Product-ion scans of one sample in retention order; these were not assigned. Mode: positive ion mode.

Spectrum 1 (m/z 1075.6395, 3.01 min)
1075.644:100
1070.908:1
928.586:1
357.181:1
767.498:1
804.230:1
905.434:1
918.696:1
1069.030:1

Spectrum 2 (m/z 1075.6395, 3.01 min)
1075.645:100
793.349:1
563.363:1
928.584:1
400.159:1
1033.473:1
417.087:1

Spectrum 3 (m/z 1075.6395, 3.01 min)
1075.645:100
668.434:3
794.354:2
942.641:2
560.248:2
882.572:2
96.044:2
686.429:1
801.380:1
682.456:1
535.372:1
1031.614:1
422.450:1
831.513:1
793.336:1
549.256:1
1070.885:1
1034.615:1
620.296:1
646.300:1
928.584:1
830.506:1
501.219:1

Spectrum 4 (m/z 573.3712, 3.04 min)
573.372:100
507.359:6
284.024:3
503.396:3
342.224:2
227.123:2

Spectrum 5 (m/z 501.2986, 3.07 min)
501.302:100
361.300:7
346.267:5
400.981:5
328.811:1

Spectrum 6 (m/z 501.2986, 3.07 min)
501.300:100
150.097:14
59.049:13
177.127:12
436.892:10
251.196:10
486.393:10
119.046:9
467.378:8
102.047:7
93.897:7
416.391:7
483.375:6
247.095:6
447.405:5
415.394:4

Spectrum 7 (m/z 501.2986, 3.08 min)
458.282:100
457.278:47
123.040:40
402.322:39
153.090:37
445.411:34
218.186:34

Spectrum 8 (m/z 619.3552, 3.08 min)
619.362:100
334.241:20
401.940:18
286.907:18
502.428:17
613.950:15
391.218:14
279.153:11
486.916:10
503.335:8
495.346:8
74.029:6
605.493:4
616.177:4

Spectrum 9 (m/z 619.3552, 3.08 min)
619.354:100
161.114:22
349.234:19
463.393:16
391.204:16
560.435:15
539.506:14
559.462:12
576.189:12
221.117:12
192.155:12
309.165:11
518.347:10
575.483:10
573.344:10
531.426:9
551.792:8
282.043:8
463.276:8
537.368:7
209.076:5
362.816:4
519.455:4
435.338:3
561.435:3
447.334:3

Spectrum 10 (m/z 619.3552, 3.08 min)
619.360:100
123.039:52
246.120:49
391.200:45
275.125:40
158.967:36
337.363:33
587.473:32
371.280:27
221.110:27
365.232:25
533.413:24
130.064:23
129.988:23
83.089:21
183.102:20
89.111:20
279.148:20
71.086:19
534.419:18
306.137:18
223.093:18
323.224:18
389.305:18
219.134:17
445.323:16
543.450:16
545.370:16
251.118:12
558.399:9
367.208:9
557.487:8
564.486:6
133.961:5
563.412:5

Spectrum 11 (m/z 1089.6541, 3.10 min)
1089.663:100
154.027:1
370.169:1
843.517:1
1083.796:1
1084.484:1
441.188:1

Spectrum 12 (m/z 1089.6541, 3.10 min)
1089.662:100
843.512:3
942.599:2
926.679:1
793.337:1
1084.325:1
943.607:1
894.555:1
1086.614:1
894.863:1
1037.645:1
1084.382:1
1085.839:1

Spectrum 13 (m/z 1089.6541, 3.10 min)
1089.661:100
942.591:4
183.205:2
477.229:2
793.375:2
158.129:2
821.500:2
1059.656:2
386.173:2
1046.571:2
604.260:1
730.466:1
369.107:1
388.178:1
793.351:1
695.289:1
727.706:1
825.505:1
644.359:1
791.310:1
952.170:1
239.075:1
535.250:1
556.269:1
1046.662:1
843.530:1

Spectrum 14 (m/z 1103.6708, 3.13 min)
1103.676:100
366.172:1
618.297:1
1098.946:1
738.500:1
1097.479:1

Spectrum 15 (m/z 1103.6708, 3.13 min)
1103.675:100
412.192:1
498.200:1
831.630:1
517.276:1
628.884:1
937.308:1
1098.373:1
400.158:1
299.093:1
619.294:1
643.192:1

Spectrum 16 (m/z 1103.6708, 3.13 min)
1103.674:100
956.599:3
414.190:2
142.058:2
535.246:1
642.292:1
257.155:1
910.615:1
798.510:1
195.108:1
808.355:1
577.281:1
842.376:1
714.281:1
711.528:1
911.582:1
609.404:1
866.551:1
807.350:1
1073.680:1
958.617:1
874.008:1
446.155:1
211.080:1

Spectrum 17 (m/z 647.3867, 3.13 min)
647.392:100
391.145:2
527.329:1
105.069:1
121.065:1
111.046:1
249.104:1
129.056:1
85.027:1
71.049:1
83.050:1
57.032:1

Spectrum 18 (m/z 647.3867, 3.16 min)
647.396:100
582.714:1
105.066:1

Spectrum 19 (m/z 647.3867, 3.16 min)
647.391:100
249.106:9
65.037:9
105.067:6
644.159:6
391.145:4
67.052:4
499.242:4
620.432:3
591.414:3
153.050:2
391.206:2
517.333:1

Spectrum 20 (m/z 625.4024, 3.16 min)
105.069:100
106.073:19
447.297:6
381.297:6

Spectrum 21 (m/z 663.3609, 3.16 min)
361.245:100
306.160:94
531.365:80
253.106:76
277.085:70
502.560:63
551.314:57
660.005:54
648.393:38
300.895:34
376.322:29
321.809:28
648.655:19

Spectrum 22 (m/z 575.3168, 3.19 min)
575.321:100
377.679:2
341.006:2
572.153:1
547.379:1
572.582:1

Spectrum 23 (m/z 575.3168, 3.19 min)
575.321:100
320.180:3
277.179:2
419.342:2
509.918:2
284.104:1
323.273:1
320.253:1
419.873:1
317.240:1
216.109:1
136.048:1

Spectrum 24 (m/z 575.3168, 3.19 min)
575.325:100
55.051:30
181.079:28
124.020:18
109.099:17
295.313:15
247.129:14
399.391:11
179.111:9
501.420:8
284.294:6
137.145:5
133.062:4
295.242:3

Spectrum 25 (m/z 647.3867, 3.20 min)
647.386:100
391.206:26
295.155:13
392.209:8
59.058:7
155.076:4
116.080:3
643.598:3
182.870:3
644.816:3
644.126:2
429.078:2
363.218:2

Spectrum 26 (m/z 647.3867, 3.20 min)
391.208:100
647.388:41
392.216:34
153.050:14
393.217:6
629.421:5
534.379:5
97.028:5
351.246:4

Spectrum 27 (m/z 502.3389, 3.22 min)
449.223:100
502.343:43
446.272:30
390.211:23
149.045:16
57.068:12
393.185:12
487.451:7
221.188:6
262.174:5

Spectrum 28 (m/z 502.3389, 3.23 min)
57.068:100
334.159:68
393.175:48
281.036:48
390.222:40
109.103:37
335.163:33
150.126:30
248.108:28
400.980:25
184.050:22
73.062:21
123.083:21
278.104:20
221.109:20
116.076:19
152.111:19
58.961:18
338.112:18
399.232:14
279.089:13
337.115:12
278.085:12
181.172:11
447.383:11
240.124:10
147.065:9
136.119:9
83.984:8
205.008:8
281.863:4

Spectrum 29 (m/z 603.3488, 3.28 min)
603.353:100
59.048:1
569.445:1

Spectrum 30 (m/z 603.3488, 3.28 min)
603.356:100
239.172:9
190.033:2
274.178:2
587.355:2
557.501:1
515.454:1

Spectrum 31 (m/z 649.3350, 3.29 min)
649.342:100
448.291:2
617.473:1
634.458:1
345.252:1
105.073:1
609.559:1
595.537:1
430.928:1

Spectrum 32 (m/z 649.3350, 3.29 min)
649.341:100
617.473:2
105.069:1
438.267:1
614.538:1
89.059:1
371.342:1
460.383:1
615.506:1
479.343:1
112.084:1

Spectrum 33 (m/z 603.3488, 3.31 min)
603.356:100
602.357:1

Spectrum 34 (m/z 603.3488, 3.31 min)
603.355:100
151.154:1
568.470:1
521.338:1

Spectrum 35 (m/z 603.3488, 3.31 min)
603.352:100
152.157:7
235.140:4
319.863:3
208.102:3
600.154:2
314.133:1

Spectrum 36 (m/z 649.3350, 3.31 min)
649.342:100
151.072:11
85.027:10
133.098:5
575.493:5
606.461:3
323.230:2
331.330:2
351.213:2

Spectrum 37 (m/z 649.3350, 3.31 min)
649.339:100
607.564:13
605.532:9
351.298:7
239.126:7
369.312:6
538.971:6
281.167:5
232.118:5
533.381:4
521.361:4
613.028:4
476.444:3
111.081:3
281.051:3
264.081:2
364.101:2
617.472:2
646.609:1
309.199:1
535.429:1

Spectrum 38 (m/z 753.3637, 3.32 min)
753.371:100
739.536:2
749.393:1
489.338:1
751.299:1
619.855:1
243.280:1

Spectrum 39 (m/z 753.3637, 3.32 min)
753.369:100
177.109:6
687.401:5
661.321:5
85.998:4
137.094:4
333.255:3
59.049:3
587.321:2
471.346:2
373.317:2
696.459:2
600.374:2
748.705:2
532.319:2
249.117:2
499.372:2
596.374:1
696.547:1
709.512:1
311.290:1
388.160:1
589.421:1
588.886:1
709.585:1
657.398:1
457.326:1
633.505:1
681.518:1
599.373:1
413.065:1
695.563:1

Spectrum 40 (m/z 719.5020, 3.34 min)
719.507:100
435.233:25
436.244:6
453.244:3
489.346:3
657.948:2
359.209:2
672.438:2
491.420:1
242.283:1

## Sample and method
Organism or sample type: Antarctic bacteria
Acquired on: Agilent QTOF
Study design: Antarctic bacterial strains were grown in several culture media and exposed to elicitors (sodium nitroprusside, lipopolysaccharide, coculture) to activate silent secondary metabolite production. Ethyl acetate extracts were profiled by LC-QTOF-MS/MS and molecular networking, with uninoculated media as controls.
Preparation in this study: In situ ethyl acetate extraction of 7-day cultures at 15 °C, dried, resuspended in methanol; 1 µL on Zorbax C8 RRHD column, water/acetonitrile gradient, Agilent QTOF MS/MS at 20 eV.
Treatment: untreated control
Medium: SCA
Data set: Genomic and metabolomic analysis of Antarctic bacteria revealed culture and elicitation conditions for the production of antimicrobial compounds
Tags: Metabolome, Antarctic, Bacteria
MassIVE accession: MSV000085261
